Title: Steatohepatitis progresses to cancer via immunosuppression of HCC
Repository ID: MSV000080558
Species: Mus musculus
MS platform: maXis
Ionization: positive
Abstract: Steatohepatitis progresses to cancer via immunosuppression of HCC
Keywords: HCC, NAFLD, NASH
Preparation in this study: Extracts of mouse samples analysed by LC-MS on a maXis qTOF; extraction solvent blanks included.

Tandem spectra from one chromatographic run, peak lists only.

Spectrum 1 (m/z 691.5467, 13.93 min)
89.087 : 0.080
226.954 : 0.112
284.938 : 0.080
297.064 : 0.122
361.225 : 0.087
394.759 : 0.173
409.282 : 0.087
523.293 : 0.131
536.342 : 0.109
564.521 : 0.087
648.107 : 0.087
689.470 : 0.163
689.552 : 0.109
691.548 : 1.000

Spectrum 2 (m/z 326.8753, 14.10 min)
90.976 : 1.000
158.964 : 0.624
159.952 : 0.136
190.905 : 0.185
202.001 : 0.122
204.125 : 0.125
226.953 : 0.160
245.880 : 0.129
261.894 : 0.251
262.895 : 0.112
270.972 : 0.136
279.897 : 0.195
281.901 : 0.167
303.922 : 0.108

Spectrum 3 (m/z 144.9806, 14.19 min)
85.038 : 0.035
117.962 : 0.027
119.972 : 0.035
120.980 : 0.027
121.965 : 1.000
123.959 : 0.045
131.960 : 0.247
133.963 : 0.061
144.980 : 0.739

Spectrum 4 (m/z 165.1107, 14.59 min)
83.055 : 0.050
107.060 : 0.065
124.057 : 0.034
124.088 : 0.171
125.083 : 0.183
126.083 : 0.056
148.086 : 0.326
165.109 : 1.000

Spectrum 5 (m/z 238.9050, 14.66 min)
90.975 : 1.000
134.094 : 0.062
134.954 : 0.062
144.983 : 0.088
175.979 : 0.062
177.000 : 0.045
181.193 : 0.051
198.219 : 0.105
210.926 : 0.054
220.037 : 0.042
229.861 : 0.065

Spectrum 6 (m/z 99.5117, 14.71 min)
77.999 : 0.107
78.997 : 0.070
79.997 : 0.033
82.997 : 0.047
87.003 : 0.257
88.004 : 0.637
88.998 : 0.207
89.996 : 0.038
92.947 : 0.091
94.939 : 0.042
96.010 : 0.256
97.009 : 1.000
98.008 : 0.452

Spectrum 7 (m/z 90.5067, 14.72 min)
77.999 : 0.124
79.000 : 0.086
79.017 : 0.022
79.996 : 0.034
87.004 : 1.000
88.004 : 0.462
88.022 : 0.089
89.001 : 0.093

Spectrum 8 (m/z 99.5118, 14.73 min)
77.978 : 0.034
77.998 : 0.151
78.998 : 0.049
83.996 : 0.055
87.004 : 1.000
88.004 : 0.427
89.002 : 0.056
89.014 : 0.041
90.030 : 0.034
90.948 : 0.085
93.000 : 0.048
96.009 : 0.696
97.009 : 0.945
98.008 : 0.217

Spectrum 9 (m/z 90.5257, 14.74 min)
78.000 : 0.111
79.000 : 0.030
87.004 : 1.000
88.005 : 0.165
88.023 : 0.031

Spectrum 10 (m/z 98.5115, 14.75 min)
77.998 : 0.119
82.993 : 0.036
83.997 : 0.059
86.008 : 0.061
87.004 : 1.000
87.110 : 0.037
88.005 : 0.229
89.002 : 0.103
93.003 : 0.031
95.011 : 0.042
96.009 : 0.727
97.011 : 0.335

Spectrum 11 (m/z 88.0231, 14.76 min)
77.000 : 0.334
77.999 : 0.739
82.999 : 0.247
83.025 : 0.070
86.007 : 1.000

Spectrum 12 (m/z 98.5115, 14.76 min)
74.937 : 0.021
77.999 : 0.153
78.998 : 0.043
83.997 : 0.021
86.006 : 0.043
87.004 : 1.000
88.005 : 0.169
89.009 : 0.040
90.009 : 0.021
90.947 : 0.044
95.011 : 0.067
96.009 : 0.711
97.008 : 0.188

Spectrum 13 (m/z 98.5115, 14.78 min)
77.999 : 0.153
81.998 : 0.021
82.996 : 0.036
87.004 : 1.000
87.086 : 0.030
88.005 : 0.126
89.960 : 0.023
90.947 : 0.054
95.011 : 0.052
96.009 : 0.657
97.008 : 0.153

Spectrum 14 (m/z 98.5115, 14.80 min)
77.999 : 0.188
82.996 : 0.043
86.008 : 0.064
87.004 : 1.000
88.076 : 0.022
89.003 : 0.047
90.007 : 0.029
90.084 : 0.036
90.948 : 0.093
94.979 : 0.026
95.011 : 0.036
96.009 : 0.600
97.005 : 0.042

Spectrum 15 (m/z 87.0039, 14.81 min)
77.001 : 1.000
77.998 : 0.493
84.016 : 0.726

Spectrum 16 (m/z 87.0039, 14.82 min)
75.011 : 0.262
77.001 : 0.238
78.002 : 0.262
87.004 : 1.000

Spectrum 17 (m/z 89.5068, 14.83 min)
77.999 : 0.154
82.998 : 0.036
86.006 : 0.070
87.004 : 1.000

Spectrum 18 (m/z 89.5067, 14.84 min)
77.999 : 0.169
82.997 : 0.027
86.006 : 0.090
87.004 : 1.000

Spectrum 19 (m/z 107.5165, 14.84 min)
75.012 : 0.160
79.001 : 0.061
82.000 : 0.109
86.007 : 1.000
87.006 : 0.160
88.932 : 0.068
93.021 : 0.162
95.009 : 0.263
96.001 : 0.061
97.952 : 0.111
98.019 : 0.078
98.953 : 0.127
99.944 : 0.076
102.028 : 0.094

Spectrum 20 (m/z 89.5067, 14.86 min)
77.999 : 0.168
86.007 : 0.087
87.004 : 1.000

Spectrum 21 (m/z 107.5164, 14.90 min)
77.001 : 0.290
84.014 : 0.071
85.968 : 0.031
86.007 : 1.000
87.001 : 0.162
88.925 : 0.060
88.951 : 0.068
94.022 : 0.071
95.010 : 0.182
95.987 : 0.045
96.011 : 0.119
97.008 : 0.080
104.026 : 0.074

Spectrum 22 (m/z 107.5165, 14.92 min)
75.011 : 0.131
77.001 : 0.250
79.013 : 0.096
79.056 : 0.081
82.981 : 0.088
84.017 : 0.335
86.006 : 1.000
87.005 : 0.092
93.018 : 0.238
95.012 : 0.485
96.010 : 0.077
98.019 : 0.219
105.026 : 0.127
105.085 : 0.165

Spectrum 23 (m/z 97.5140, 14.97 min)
77.999 : 0.171
86.006 : 0.068
87.004 : 1.000
88.004 : 0.026
90.946 : 0.091
95.011 : 0.033
96.009 : 0.339

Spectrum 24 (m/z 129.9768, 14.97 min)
86.095 : 0.242
90.904 : 0.176
90.947 : 0.603
106.010 : 0.203
108.959 : 0.348
113.961 : 1.000
114.973 : 0.270
115.944 : 0.239
116.975 : 0.164
117.959 : 0.251
118.965 : 0.188
119.014 : 0.161
124.967 : 0.136
125.958 : 0.136

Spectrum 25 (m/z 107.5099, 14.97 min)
77.002 : 0.020
78.000 : 0.135
86.007 : 0.133
87.004 : 1.000
90.947 : 0.039
95.011 : 0.032
96.009 : 0.288
97.952 : 0.031
99.948 : 0.095

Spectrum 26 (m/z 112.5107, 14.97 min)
77.999 : 0.172
79.000 : 0.101
87.005 : 0.761
88.004 : 0.621
89.003 : 0.145
90.948 : 1.000
96.009 : 0.406
97.009 : 0.644
98.007 : 0.254
99.012 : 0.327
99.947 : 0.247
100.943 : 0.395
106.015 : 0.302
108.958 : 0.105

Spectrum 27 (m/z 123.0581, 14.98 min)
81.937 : 0.034
84.961 : 0.041
88.952 : 0.036
90.947 : 0.324
97.950 : 0.073
99.948 : 1.000
100.945 : 0.108
102.946 : 0.055
108.955 : 0.054
109.943 : 0.144
113.964 : 0.370
115.942 : 0.087
116.969 : 0.041
117.957 : 0.069

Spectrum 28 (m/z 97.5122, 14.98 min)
77.000 : 0.021
77.999 : 0.129
86.007 : 0.122
87.004 : 1.000
88.005 : 0.029
90.947 : 0.081
95.011 : 0.039
96.010 : 0.345

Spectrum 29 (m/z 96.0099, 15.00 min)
77.002 : 0.042
77.999 : 0.167
82.995 : 0.024
86.007 : 0.072
87.004 : 1.000
88.008 : 0.024
90.948 : 0.090
96.009 : 0.326

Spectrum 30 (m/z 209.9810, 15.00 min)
84.960 : 1.000
90.947 : 0.169
125.987 : 0.557
130.961 : 0.202
131.970 : 0.149
143.994 : 0.327
156.992 : 0.141
157.993 : 0.149
163.970 : 0.149
171.970 : 0.298
175.147 : 0.149
184.985 : 0.319
202.971 : 0.169
207.988 : 0.371

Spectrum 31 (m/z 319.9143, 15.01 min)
162.877 : 0.131
180.887 : 0.297
187.864 : 0.124
190.886 : 0.124
222.899 : 0.134
226.887 : 0.129
249.883 : 0.468
267.893 : 1.000
269.903 : 0.124
277.876 : 0.200
278.884 : 0.220
279.893 : 0.149
290.912 : 0.126
295.891 : 0.515

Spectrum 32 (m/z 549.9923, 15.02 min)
92.941 : 0.048
115.955 : 0.232
133.966 : 0.111
166.940 : 0.051
207.800 : 0.050
453.941 : 0.072
525.982 : 0.092
526.985 : 1.000
527.485 : 0.270
528.002 : 0.083
537.492 : 0.052
538.491 : 0.977
539.002 : 0.236
539.499 : 0.062
